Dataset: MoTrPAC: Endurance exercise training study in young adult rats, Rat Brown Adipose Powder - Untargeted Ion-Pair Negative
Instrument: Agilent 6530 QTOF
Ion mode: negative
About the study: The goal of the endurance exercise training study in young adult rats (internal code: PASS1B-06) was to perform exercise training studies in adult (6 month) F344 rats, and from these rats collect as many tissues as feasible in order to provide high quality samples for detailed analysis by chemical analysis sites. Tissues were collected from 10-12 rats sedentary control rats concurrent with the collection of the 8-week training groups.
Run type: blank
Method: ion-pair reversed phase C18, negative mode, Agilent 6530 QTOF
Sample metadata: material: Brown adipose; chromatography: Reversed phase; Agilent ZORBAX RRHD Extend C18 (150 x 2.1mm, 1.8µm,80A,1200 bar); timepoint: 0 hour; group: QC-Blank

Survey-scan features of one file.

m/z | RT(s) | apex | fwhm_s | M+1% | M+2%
601.033 | 748 | 1.4e3 | 11 | - | -
519.028 | 748 | 1.3e3 | 9 | - | -
1094.081 | 749 | 2.6e3 | 8 | - | -
833.130 | 749 | 1.8e3 | 6 | - | -
1173.040 | 749 | 1.3e3 | 7 | - | -
605.020 | 750 | 1.8e3 | 6 | 40 | 107
587.034 | 750 | 1.6e3 | 12 | - | -
519.017 | 751 | 2.2e3 | 8 | - | -
521.025 | 751 | 1.8e3 | 14 | - | -
505.020 | 751 | 1.6e3 | 19 | - | -
419.032 | 751 | 1.5e3 | 18 | - | -
665.036 | 751 | 1.4e3 | 4 | - | -
589.025 | 752 | 1.8e3 | 19 | - | -
485.024 | 752 | 1.8e3 | 10 | - | -
625.029 | 752 | 1.7e3 | 10 | - | -
601.025 | 752 | 1.7e3 | 13 | - | -
341.006 | 752 | 1.4e3 | 20 | - | -
531.018 | 753 | 2.8e3 | 10 | - | -
599.023 | 754 | 2.1e3 | 19 | - | -
230.987 | 754 | 1.4e3 | 14 | - | -
294.986 | 755 | 1.9e3 | 8 | - | -
583.031 | 755 | 1.7e3 | 14 | - | -
669.034 | 757 | 2.3e3 | 12 | - | -
541.031 | 757 | 2.1e3 | 16 | - | -
579.025 | 757 | 2.1e3 | 16 | - | -
617.031 | 757 | 1.6e3 | 13 | - | -
743.038 | 757 | 1.4e3 | 9 | - | -
533.024 | 758 | 2.2e3 | 17 | - | -
721.042 | 758 | 1.8e3 | 7 | - | -
537.030 | 759 | 1.9e3 | 9 | - | -
503.017 | 759 | 1.8e3 | 7 | - | -
451.027 | 759 | 1.6e3 | 14 | - | -
717.038 | 759 | 1.4e3 | 13 | - | -
733.041 | 759 | 1.3e3 | 16 | - | -
454.050 | 760 | 2.6e3 | 4 | - | -
484.376 | 760 | 2.4e3 | 7 | - | -
399.007 | 760 | 1.4e3 | 9 | - | -
485.376 | 760 | 1.3e3 | 6 | - | -
631.024 | 761 | 2.7e3 | 16 | - | -
611.027 | 761 | 2.4e3 | 8 | - | -
459.020 | 761 | 1.8e3 | 10 | - | -
437.021 | 762 | 2.3e3 | 27 | - | -
62.988 | 762 | 1.8e3 | 30 | - | -
681.042 | 762 | 1.7e3 | 19 | - | -
471.019 | 762 | 1.7e3 | 8 | - | -
538.029 | 762 | 1.6e3 | 15 | - | -
636.031 | 762 | 1.4e3 | 9 | - | -
319.001 | 762 | 1.4e3 | 9 | - | -
513.021 | 763 | 3.4e3 | 27 | - | -
543.025 | 763 | 2.9e3 | 27 | - | -
593.025 | 763 | 2.5e3 | 17 | - | -
481.014 | 763 | 2.5e3 | 14 | - | -
541.023 | 763 | 2.4e3 | 8 | - | -
655.042 | 763 | 2.0e3 | 11 | - | -
339.005 | 763 | 1.8e3 | 11 | - | -
457.028 | 763 | 1.6e3 | 7 | - | -
381.012 | 763 | 1.5e3 | 8 | - | -
692.083 | 763 | 1.4e3 | 30 | - | -
739.050 | 763 | 1.3e3 | 17 | - | -
569.024 | 764 | 2.4e3 | 10 | - | -
405.017 | 764 | 2.1e3 | 39 | - | -
421.011 | 764 | 1.6e3 | 9 | - | -
743.045 | 764 | 1.6e3 | 6 | - | -
531.014 | 765 | 3.6e3 | 9 | - | -
639.031 | 765 | 3.0e3 | 12 | - | -
519.020 | 765 | 2.8e3 | 9 | - | -
489.029 | 765 | 2.3e3 | 15 | - | -
343.260 | 765 | 1.9e3 | 15 | - | -
529.022 | 766 | 2.4e3 | 21 | - | -
461.021 | 766 | 1.6e3 | 28 | - | -
599.025 | 767 | 3.3e3 | 4 | - | -
553.027 | 767 | 2.4e3 | 15 | - | -
583.036 | 767 | 2.4e3 | 11 | - | -
469.019 | 767 | 2.1e3 | 10 | - | -
709.042 | 767 | 2.0e3 | 10 | - | -
373.011 | 767 | 1.8e3 | 51 | - | -
427.017 | 767 | 1.6e3 | 18 | - | -
441.014 | 767 | 1.5e3 | 10 | - | -
612.028 | 767 | 1.4e3 | 16 | - | -
564.022 | 767 | 1.3e3 | 20 | - | -
620.047 | 767 | 1.3e3 | 10 | - | -
783.078 | 768 | 1.7e3 | 18 | - | -
588.042 | 768 | 1.4e3 | 20 | - | -
779.041 | 768 | 1.4e3 | 13 | - | -
483.018 | 769 | 2.6e3 | 11 | - | -
467.019 | 769 | 2.1e3 | 9 | - | -
433.012 | 769 | 1.8e3 | 6 | - | -
761.043 | 769 | 1.7e3 | 15 | - | -
650.039 | 769 | 1.5e3 | 12 | - | -
602.043 | 769 | 1.5e3 | 12 | - | -
671.042 | 770 | 3.1e3 | 6 | - | -
633.030 | 770 | 2.7e3 | 17 | - | -
663.035 | 770 | 2.4e3 | 19 | - | -
697.036 | 770 | 2.1e3 | 16 | - | -
326.996 | 770 | 1.5e3 | 6 | - | -
512.019 | 770 | 1.3e3 | 8 | - | -
542.030 | 770 | 1.3e3 | 6 | - | -
507.377 | 770 | 1.3e3 | 6 | - | -
425.339 | 771 | 2.1e3 | 8 | - | -
500.025 | 771 | 1.3e3 | 13 | - | -
